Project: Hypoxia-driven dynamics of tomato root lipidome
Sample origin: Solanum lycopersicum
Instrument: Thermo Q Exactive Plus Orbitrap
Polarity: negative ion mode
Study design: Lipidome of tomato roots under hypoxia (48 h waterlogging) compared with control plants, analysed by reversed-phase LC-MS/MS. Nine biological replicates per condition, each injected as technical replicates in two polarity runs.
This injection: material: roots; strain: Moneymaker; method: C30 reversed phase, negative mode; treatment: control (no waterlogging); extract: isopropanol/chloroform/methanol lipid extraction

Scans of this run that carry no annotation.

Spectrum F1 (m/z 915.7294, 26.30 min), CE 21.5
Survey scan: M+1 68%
212.879 [949], 240.281 [990], 343.240 [999], 388.053 [915], 553.947 [927]

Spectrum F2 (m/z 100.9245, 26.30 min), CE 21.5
99.924 [340], 100.925 [439], 100.932 [999], 100.945 [344], 101.023 [17]

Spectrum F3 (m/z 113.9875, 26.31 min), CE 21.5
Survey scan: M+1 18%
59.049 [35], 68.994 [999], 69.998 [901], 97.930 [40], 113.988 [158]

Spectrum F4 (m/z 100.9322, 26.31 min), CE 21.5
69.005 [17], 100.932 [999]

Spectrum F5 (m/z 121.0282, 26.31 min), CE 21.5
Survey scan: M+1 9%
50.331 [24], 58.588 [25], 69.837 [295], 69.841 [62], 85.850 [29], 96.209 [25], 121.028 [999]

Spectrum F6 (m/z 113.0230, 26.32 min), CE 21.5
68.994 [999]

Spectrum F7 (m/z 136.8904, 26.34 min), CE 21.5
56.914 [23], 67.985 [24], 71.046 [19], 87.983 [20], 93.033 [72], 93.044 [47], 136.890 [999]

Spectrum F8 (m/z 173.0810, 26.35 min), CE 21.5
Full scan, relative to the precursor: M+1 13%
59.012 [114], 59.988 [56], 70.029 [711], 111.080 [665], 129.091 [83], 129.878 [102], 145.086 [69], 148.039 [67], 173.081 [999]

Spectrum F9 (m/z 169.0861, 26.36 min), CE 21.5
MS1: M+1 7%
71.048 [92], 125.060 [45], 125.096 [999], 169.086 [362]

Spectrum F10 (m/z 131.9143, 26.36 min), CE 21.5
51.016 [38], 99.924 [119], 100.932 [68], 115.919 [999], 116.007 [36]

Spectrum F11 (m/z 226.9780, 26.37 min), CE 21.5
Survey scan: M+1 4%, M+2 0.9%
68.994 [73], 112.984 [999]

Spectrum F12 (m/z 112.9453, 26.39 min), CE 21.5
68.994 [999]

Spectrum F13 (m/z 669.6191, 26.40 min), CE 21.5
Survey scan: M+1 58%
71.086 [46], 71.090 [95], 86.890 [20], 148.023 [20], 474.737 [24], 515.948 [24], 625.632 [56], 634.768 [23], 669.619 [999]

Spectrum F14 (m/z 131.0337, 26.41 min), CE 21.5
87.044 [862], 99.924 [632], 104.966 [201], 113.925 [999], 131.034 [410]

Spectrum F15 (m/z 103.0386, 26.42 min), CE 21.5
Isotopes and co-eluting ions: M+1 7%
57.033 [999], 59.049 [285], 70.928 [164], 70.932 [380], 103.039 [284]

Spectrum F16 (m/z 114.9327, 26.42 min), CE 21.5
68.994 [741], 97.930 [115], 99.924 [422], 114.933 [999]

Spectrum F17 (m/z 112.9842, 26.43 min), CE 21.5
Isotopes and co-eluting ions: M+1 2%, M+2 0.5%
68.994 [999], 112.984 [108]

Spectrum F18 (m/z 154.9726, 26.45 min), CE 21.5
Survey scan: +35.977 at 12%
58.990 [124], 60.986 [288], 68.994 [190], 70.928 [56], 70.932 [33], 111.080 [22], 112.984 [999], 154.973 [34]

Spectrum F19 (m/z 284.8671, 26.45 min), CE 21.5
59.915 [35], 112.984 [278], 158.890 [93], 252.877 [999], 261.117 [38]

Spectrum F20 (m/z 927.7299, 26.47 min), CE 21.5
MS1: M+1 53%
140.183 [739], 165.891 [905], 281.746 [984], 288.145 [966], 500.982 [999]

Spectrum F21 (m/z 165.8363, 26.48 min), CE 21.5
73.965 [25], 118.968 [25], 144.049 [29], 165.836 [999]

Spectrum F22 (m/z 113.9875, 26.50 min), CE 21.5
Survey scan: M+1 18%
57.033 [31], 68.994 [999], 69.998 [765], 97.930 [89], 102.951 [29], 113.988 [217]

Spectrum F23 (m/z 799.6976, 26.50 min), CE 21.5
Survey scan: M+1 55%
250.252 [8], 309.776 [10], 408.842 [8], 448.680 [8], 755.709 [45], 799.697 [999]

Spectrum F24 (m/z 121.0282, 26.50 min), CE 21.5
52.248 [34], 70.948 [176], 86.263 [30], 121.028 [999]

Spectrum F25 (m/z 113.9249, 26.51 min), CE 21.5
57.033 [26], 59.049 [36], 68.994 [999], 69.998 [826], 73.024 [28], 96.112 [28], 97.930 [36], 113.925 [333]

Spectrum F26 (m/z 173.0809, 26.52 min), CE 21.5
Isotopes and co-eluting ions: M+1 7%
61.987 [58], 82.890 [48], 99.924 [86], 111.080 [617], 127.112 [61], 128.880 [60], 129.878 [450], 145.086 [58], 173.081 [999]

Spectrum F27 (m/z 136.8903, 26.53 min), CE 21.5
50.953 [49], 77.102 [36], 93.033 [137], 93.044 [104], 108.899 [47], 136.890 [999]

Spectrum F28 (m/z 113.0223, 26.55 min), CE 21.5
68.994 [999]

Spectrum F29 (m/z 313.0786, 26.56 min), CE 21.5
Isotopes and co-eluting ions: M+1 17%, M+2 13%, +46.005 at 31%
52.998 [32], 54.918 [31], 69.878 [291], 75.007 [112], 91.021 [999], 93.000 [56], 112.984 [40], 132.160 [36], 136.827 [34], 163.840 [70], 297.047 [79], 307.280 [38]

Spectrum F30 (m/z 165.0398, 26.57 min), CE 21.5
53.013 [141], 121.028 [522], 121.064 [131], 149.009 [999], 165.041 [759]

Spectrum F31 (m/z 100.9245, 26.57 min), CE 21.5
73.058 [37], 100.925 [999]

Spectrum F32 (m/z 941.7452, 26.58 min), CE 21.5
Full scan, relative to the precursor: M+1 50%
164.891 [792], 294.745 [812], 404.341 [822], 424.481 [996], 691.828 [999]

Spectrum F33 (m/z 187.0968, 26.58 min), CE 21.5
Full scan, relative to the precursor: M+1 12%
115.919 [65], 125.096 [460], 142.897 [222], 143.898 [227], 158.892 [306], 159.893 [426], 187.097 [999]

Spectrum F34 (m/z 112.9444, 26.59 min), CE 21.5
68.994 [999]

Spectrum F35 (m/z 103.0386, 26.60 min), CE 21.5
57.033 [999], 59.049 [285], 103.039 [272]

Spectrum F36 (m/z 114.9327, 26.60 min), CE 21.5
66.998 [51], 68.994 [999], 71.088 [308], 88.119 [54], 97.930 [109], 99.924 [537], 114.933 [992]

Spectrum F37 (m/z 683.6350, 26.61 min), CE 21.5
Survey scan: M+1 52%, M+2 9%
75.962 [51], 194.989 [12], 413.415 [16], 521.488 [16], 639.647 [51], 683.635 [999]

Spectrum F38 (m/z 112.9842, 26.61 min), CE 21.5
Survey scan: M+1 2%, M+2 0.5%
68.994 [999], 112.984 [105]

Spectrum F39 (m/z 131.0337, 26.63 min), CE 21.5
85.065 [439], 87.044 [999], 113.925 [764], 131.034 [497]

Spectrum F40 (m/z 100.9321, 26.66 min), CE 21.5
99.924 [300], 100.925 [405], 100.932 [999], 100.944 [325], 100.966 [27]

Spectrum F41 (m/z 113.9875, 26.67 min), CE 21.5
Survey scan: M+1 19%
53.036 [23], 57.033 [31], 59.049 [43], 68.994 [999], 69.998 [871], 113.988 [201]

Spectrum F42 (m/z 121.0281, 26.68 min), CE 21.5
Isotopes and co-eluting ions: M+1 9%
70.947 [141], 94.028 [36], 102.031 [31], 121.028 [999]

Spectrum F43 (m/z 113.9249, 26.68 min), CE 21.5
57.033 [32], 59.049 [45], 68.994 [999], 69.998 [927], 97.930 [30], 113.925 [297]

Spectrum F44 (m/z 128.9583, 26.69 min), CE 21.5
59.881 [194], 71.233 [999], 71.237 [567], 71.478 [203], 85.028 [390], 114.257 [249]

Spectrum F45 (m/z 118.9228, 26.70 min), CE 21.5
100.924 [95], 118.923 [999]

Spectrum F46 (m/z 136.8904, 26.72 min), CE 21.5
52.990 [20], 56.003 [19], 57.006 [20], 69.912 [149], 69.917 [95], 93.033 [85], 93.044 [50], 136.890 [999]

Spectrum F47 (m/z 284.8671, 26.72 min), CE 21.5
82.887 [39], 112.984 [230], 139.070 [39], 158.889 [97], 252.877 [999]

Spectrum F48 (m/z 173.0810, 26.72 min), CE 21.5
59.012 [61], 66.967 [55], 110.910 [48], 111.080 [545], 129.091 [58], 129.878 [124], 173.081 [999]

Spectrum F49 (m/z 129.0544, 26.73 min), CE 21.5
61.987 [500], 81.876 [479], 85.028 [999], 101.023 [575]

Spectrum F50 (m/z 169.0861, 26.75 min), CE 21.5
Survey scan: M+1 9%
69.033 [66], 71.049 [49], 83.048 [68], 96.005 [38], 125.060 [54], 125.096 [999], 128.871 [44], 138.149 [53], 169.086 [405]

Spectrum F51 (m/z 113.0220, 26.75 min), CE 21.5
68.994 [999]

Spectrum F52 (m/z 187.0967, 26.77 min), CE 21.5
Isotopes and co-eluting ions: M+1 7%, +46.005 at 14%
61.957 [28], 70.965 [106], 70.970 [79], 75.032 [26], 86.989 [29], 125.096 [509], 132.926 [30], 142.896 [175], 143.898 [290], 145.931 [30], 158.892 [378], 159.893 [460], 187.097 [999]

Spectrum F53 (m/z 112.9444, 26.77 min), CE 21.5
68.994 [999]

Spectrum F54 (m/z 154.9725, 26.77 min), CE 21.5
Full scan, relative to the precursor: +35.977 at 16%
58.990 [125], 60.986 [239], 68.994 [176], 110.062 [20], 111.080 [27], 112.984 [999], 154.973 [26]

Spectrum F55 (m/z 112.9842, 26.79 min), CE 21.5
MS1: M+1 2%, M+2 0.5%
68.994 [999], 70.558 [25], 112.984 [100]

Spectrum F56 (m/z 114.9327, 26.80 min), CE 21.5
68.994 [638], 97.930 [76], 99.924 [343], 114.933 [999]

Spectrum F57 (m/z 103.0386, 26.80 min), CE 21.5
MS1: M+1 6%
57.033 [999], 59.049 [293], 61.987 [193], 103.039 [178]

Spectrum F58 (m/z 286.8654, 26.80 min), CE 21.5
51.323 [62], 57.393 [59], 70.436 [556], 73.747 [74], 100.180 [61], 106.654 [58], 112.984 [247], 119.208 [69], 141.525 [57], 160.887 [133], 177.756 [63], 254.875 [999]

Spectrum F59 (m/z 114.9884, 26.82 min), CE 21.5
68.994 [999], 96.857 [71], 97.930 [97], 99.924 [606], 114.988 [120]

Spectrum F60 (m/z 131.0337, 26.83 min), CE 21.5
85.064 [593], 87.044 [999], 99.924 [302], 113.925 [750]

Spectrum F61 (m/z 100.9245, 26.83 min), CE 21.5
83.889 [35], 100.924 [999]

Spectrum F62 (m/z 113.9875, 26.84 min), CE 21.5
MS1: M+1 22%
59.049 [58], 68.994 [999], 69.998 [873], 97.930 [25], 113.988 [169]

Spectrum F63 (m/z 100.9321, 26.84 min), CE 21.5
99.924 [316], 100.925 [399], 100.932 [999], 100.944 [284]

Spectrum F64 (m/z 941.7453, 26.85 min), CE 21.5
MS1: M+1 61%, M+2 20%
80.907 [912], 183.163 [842], 220.844 [801], 508.667 [957], 535.076 [890], 692.517 [993], 903.765 [999]

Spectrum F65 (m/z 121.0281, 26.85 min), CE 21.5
64.058 [26], 70.946 [42], 70.950 [108], 121.028 [999]

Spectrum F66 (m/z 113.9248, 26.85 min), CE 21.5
57.033 [24], 59.049 [46], 68.994 [999], 69.998 [834], 97.930 [28], 113.925 [245]

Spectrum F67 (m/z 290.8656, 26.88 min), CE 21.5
112.984 [41], 120.102 [22], 164.888 [134], 168.844 [24], 171.054 [23], 258.875 [999], 290.865 [42]

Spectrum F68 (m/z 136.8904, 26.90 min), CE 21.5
59.892 [28], 82.874 [26], 93.033 [81], 93.044 [80], 136.890 [999]

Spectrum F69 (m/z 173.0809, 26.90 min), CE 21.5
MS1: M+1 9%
59.012 [60], 69.913 [407], 69.917 [236], 111.080 [613], 173.081 [999]

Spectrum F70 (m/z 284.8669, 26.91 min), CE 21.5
112.984 [210], 139.822 [34], 158.889 [109], 163.120 [37], 252.877 [999]

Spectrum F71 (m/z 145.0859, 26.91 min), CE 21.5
70.877 [59], 83.049 [86], 99.080 [36], 99.924 [27], 100.932 [384], 101.059 [87], 101.932 [29], 115.919 [999], 116.919 [103], 116.927 [31], 145.086 [93]

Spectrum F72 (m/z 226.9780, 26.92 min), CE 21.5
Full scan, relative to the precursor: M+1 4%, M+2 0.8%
68.994 [81], 112.984 [999]

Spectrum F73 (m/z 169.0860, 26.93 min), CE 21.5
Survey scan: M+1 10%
55.003 [44], 68.984 [47], 70.964 [144], 70.968 [135], 71.049 [100], 104.857 [44], 125.096 [999], 169.086 [318]

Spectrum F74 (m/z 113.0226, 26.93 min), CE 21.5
68.994 [999]

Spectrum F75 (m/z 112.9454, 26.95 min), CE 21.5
68.994 [999]

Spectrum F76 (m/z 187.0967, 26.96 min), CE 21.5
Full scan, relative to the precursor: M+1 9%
76.108 [27], 125.096 [459], 142.897 [159], 143.897 [178], 158.892 [208], 159.893 [339], 187.097 [999]

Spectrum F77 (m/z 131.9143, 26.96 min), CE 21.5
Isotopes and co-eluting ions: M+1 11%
57.072 [32], 99.924 [84], 100.932 [32], 115.919 [999], 125.065 [40]

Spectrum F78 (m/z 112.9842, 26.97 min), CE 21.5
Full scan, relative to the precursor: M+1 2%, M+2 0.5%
68.994 [999], 112.984 [93]

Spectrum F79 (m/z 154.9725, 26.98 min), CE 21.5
58.990 [98], 60.986 [265], 68.994 [180], 111.043 [35], 111.080 [38], 112.984 [999], 154.973 [30]

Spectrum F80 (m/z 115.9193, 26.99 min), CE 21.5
99.924 [116], 115.919 [999]

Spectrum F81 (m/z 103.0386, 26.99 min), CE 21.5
57.033 [999], 59.049 [339], 95.991 [82], 103.039 [293]

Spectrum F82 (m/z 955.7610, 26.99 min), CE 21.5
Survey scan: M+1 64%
70.434 [302], 70.438 [999], 76.721 [135], 79.539 [126], 85.764 [137], 97.266 [134], 604.324 [160], 766.508 [155], 854.903 [211]

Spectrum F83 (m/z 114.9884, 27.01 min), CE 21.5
60.020 [59], 68.994 [999], 82.947 [58], 97.930 [109], 99.924 [500], 114.988 [153]

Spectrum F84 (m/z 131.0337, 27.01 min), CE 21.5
85.064 [310], 87.044 [999], 99.924 [272], 113.925 [700], 131.034 [449]

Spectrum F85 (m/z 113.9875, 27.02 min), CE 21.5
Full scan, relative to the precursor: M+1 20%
57.033 [40], 59.049 [25], 68.994 [999], 69.998 [861], 109.907 [20], 113.987 [182]

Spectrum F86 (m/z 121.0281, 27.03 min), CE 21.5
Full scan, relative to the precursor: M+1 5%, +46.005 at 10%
64.515 [34], 70.300 [217], 80.107 [32], 85.796 [36], 95.747 [30], 97.266 [32], 109.679 [32], 113.179 [31], 121.028 [999]

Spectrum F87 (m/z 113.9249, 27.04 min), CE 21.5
59.049 [29], 68.994 [999], 69.998 [821], 71.086 [84], 71.090 [52], 113.925 [225]

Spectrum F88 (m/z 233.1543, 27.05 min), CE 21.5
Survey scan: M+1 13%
83.048 [24], 112.984 [27], 126.133 [16], 138.999 [67], 188.942 [26], 200.939 [25], 233.154 [999]

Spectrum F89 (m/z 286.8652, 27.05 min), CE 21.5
64.061 [47], 104.006 [48], 112.984 [171], 160.887 [88], 254.875 [999], 264.906 [55]

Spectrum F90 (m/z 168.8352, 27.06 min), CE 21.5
70.889 [89], 70.894 [183], 71.049 [51], 123.081 [50], 125.096 [999], 141.091 [53], 168.835 [756]

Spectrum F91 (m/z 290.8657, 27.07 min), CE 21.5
112.984 [49], 164.888 [94], 214.774 [20], 258.876 [999], 258.904 [30], 290.865 [28]
